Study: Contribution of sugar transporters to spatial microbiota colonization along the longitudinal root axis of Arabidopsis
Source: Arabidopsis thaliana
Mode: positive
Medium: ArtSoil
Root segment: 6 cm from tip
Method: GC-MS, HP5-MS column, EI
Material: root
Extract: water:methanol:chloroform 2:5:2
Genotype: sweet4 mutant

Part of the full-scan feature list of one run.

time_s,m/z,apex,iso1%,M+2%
536,156.1,3.5e3,-,-
536,85.1,4.5e3,-,-
536,71.1,3.9e3,-,-
540,117.0,9.5e3,-,-
540,162.0,3.4e3,-,-
540,112.0,5.0e3,-,-
540,256.0,3.9e3,14,-
541,217.1,3.8e3,-,-
541,86.0,1.7e4,14,-
541,100.0,1.2e4,-,-
541,276.1,9.0e3,28,16
541,246.1,2.8e3,-,-
541,101.0,2.5e3,-,-
541,133.0,1.1e4,-,-
542,149.0,2.3e4,10,6
542,172.0,9.1e3,-,-
542,129.0,5.7e3,-,-
542,173.1,5.3e3,-,-
542,218.0,2.5e3,-,-
542,116.0,3.7e3,-,-
542,61.0,2.5e3,-,-
543,183.0,3.8e3,-,-
543,156.1,2.6e3,-,-
546,429.1,2.4e4,42,-
546,325.0,1.1e4,33,25
546,431.1,7.2e3,32,16
546,116.0,4.0e3,-,-
546,240.1,3.1e3,-,-
548,85.1,7.2e3,-,-
548,70.1,3.3e3,-,-
548,84.1,2.6e3,-,-
548,71.1,1.0e4,-,-
548,113.1,4.8e3,-,-
548,83.1,2.7e3,-,-
548,203.0,2.6e3,-,-
548,185.0,2.5e3,-,-
549,254.1,3.6e3,25,14
549,136.0,2.4e3,-,-
549,180.0,5.1e3,20,9
550,215.0,3.0e3,-,-
552,129.0,3.1e3,-,-
553,183.0,2.4e3,-,-
555,71.1,3.8e3,-,-
556,144.0,2.5e3,-,-
556,227.1,1.9e4,14,5
556,100.0,8.3e3,-,-
556,116.0,4.6e3,-,-
556,202.0,4.4e3,22,17
556,186.0,4.1e3,19,12
557,189.0,9.4e3,24,20
557,292.1,6.5e3,29,17
557,102.0,3.0e3,-,-
557,205.1,2.7e3,25,-
557,103.0,7.1e3,-,-
558,117.0,6.4e3,-,-
558,101.1,4.8e3,-,-
558,341.0,2.8e3,-,-
559,86.0,4.0e3,-,-
560,184.0,2.3e4,14,7
560,285.1,8.4e3,25,10
560,174.1,4.9e3,-,-
561,241.1,2.2e4,22,10
561,255.1,1.1e4,-,-
561,256.1,1.1e4,28,10
561,99.0,9.9e3,-,-
561,113.0,5.8e3,-,-
562,143.0,3.4e3,-,-
562,245.0,2.2e4,21,9
565,103.0,6.6e3,-,-
565,191.0,2.6e3,-,-
567,281.0,1.6e4,29,17
567,355.1,1.3e4,35,20
567,267.0,1.2e4,28,20
567,443.1,1.0e4,44,28
567,129.0,2.5e3,-,-
568,217.0,4.5e3,27,17
570,185.0,2.5e3,-,-
570,132.0,1.8e4,-,-
570,171.1,4.4e3,-,-
570,187.1,3.8e3,19,-
570,61.0,3.1e3,-,-
570,105.0,2.9e3,-,-
570,119.0,2.8e3,-,-
571,81.1,8.6e3,-,-
571,143.0,2.8e3,-,-
571,101.0,2.8e3,-,-
571,159.0,2.7e3,-,-
571,110.1,1.9e4,-,-
571,96.1,1.7e4,-,-
571,70.1,1.7e4,-,-
571,95.1,1.7e4,-,-
571,82.1,1.4e4,-,-
571,67.1,1.0e4,-,-
571,157.1,8.6e3,16,-
571,86.1,5.8e3,-,-
572,240.0,3.0e3,-,-
573,241.1,2.0e4,19,10
573,256.1,5.4e3,23,13
576,65.0,1.3e4,-,-
576,96.3,7.9e3,-,-
576,90.0,6.1e3,-,-
576,105.0,3.0e3,-,-
576,207.1,1.6e4,-,-
576,117.0,1.6e4,-,-
576,101.0,1.2e4,-,-
576,89.0,8.5e3,-,-
576,118.1,7.4e3,-,-
576,217.1,6.7e3,-,-
576,102.0,5.0e3,-,-
576,135.0,4.8e3,-,-
576,86.0,3.9e3,-,-
576,144.0,3.9e3,-,-
576,192.0,3.8e3,-,-
576,88.1,3.6e3,-,-
576,63.0,3.2e3,-,-
576,61.0,3.0e3,-,-
576,189.1,2.4e4,-,-
576,216.1,1.9e4,-,-
576,114.1,1.4e4,-,-
576,132.0,1.4e4,-,-
576,103.0,1.1e4,-,-
576,72.1,9.7e3,-,-
576,190.1,9.6e3,-,-
576,221.1,8.9e3,21,11
576,115.0,8.1e3,-,-
576,174.1,6.3e3,-,-
576,163.1,5.9e3,-,-
576,191.0,5.8e3,-,-
576,172.0,4.7e3,-,-
576,70.0,4.1e3,-,-
576,85.0,3.3e3,-,-
576,173.0,3.1e3,-,-
576,158.0,2.9e3,-,-
576,202.1,2.6e3,-,-
576,71.0,2.6e3,-,-
579,230.1,2.5e3,-,-
579,221.0,5.0e3,24,19
579,281.0,2.6e3,-,-
580,129.0,3.1e3,-,-
583,100.0,3.1e3,-,-
583,202.0,3.1e3,-,-
585,101.0,2.9e3,-,-
586,247.0,2.8e3,24,14
586,198.0,3.3e3,-,-
588,240.1,6.7e3,28,9
588,355.0,2.5e3,-,-
589,281.0,4.5e3,-,-
589,221.1,9.3e3,24,17
589,116.0,4.0e3,-,-
589,266.9,2.6e3,-,-
589,143.1,6.3e3,-,-
589,233.1,5.4e3,-,-
589,306.1,1.1e4,31,16
589,234.1,5.6e3,-,-
590,111.1,5.8e3,-,-
590,145.1,1.3e4,-,-
590,146.1,3.7e3,-,-
590,219.1,2.5e3,-,-
593,171.0,5.8e3,-,-
594,135.0,3.3e3,-,-
594,144.0,2.7e3,-,-
594,130.0,2.3e4,-,-
594,133.0,2.2e4,-,-
594,132.0,1.7e4,-,-
594,114.1,1.1e4,-,-
594,294.1,9.6e3,23,5
594,230.1,8.3e3,-,-
594,115.0,7.9e3,-,-
594,191.1,7.7e3,19,13
594,86.0,7.6e3,-,-
594,159.1,5.6e3,-,-
594,172.1,5.5e3,-,-
594,186.1,5.4e3,-,-
594,160.0,4.9e3,-,-
594,217.1,4.8e3,-,-
594,116.1,4.8e3,-,-
594,231.1,4.3e3,-,-
594,205.1,4.1e3,-,-
594,158.0,4.1e3,-,-
594,216.1,3.4e3,-,-
594,276.1,3.3e3,27,23
594,163.1,2.9e3,-,-
594,176.0,2.9e3,-,-
594,248.1,2.9e3,-,-
594,61.0,2.6e3,-,-
594,320.1,2.2e4,32,15
594,204.1,1.1e4,-,-
594,72.1,1.1e4,-,-
594,146.1,6.2e3,-,-
594,174.1,5.5e3,-,-
594,188.0,4.2e3,-,-
594,87.1,8.5e3,-,-
594,84.1,6.3e3,-,-
594,85.1,2.3e4,-,-
594,99.1,7.5e3,-,-
594,70.0,6.3e3,-,-
594,113.1,4.6e3,-,-
594,98.1,4.5e3,-,-
594,97.1,4.2e3,-,-
594,112.0,3.7e3,-,-
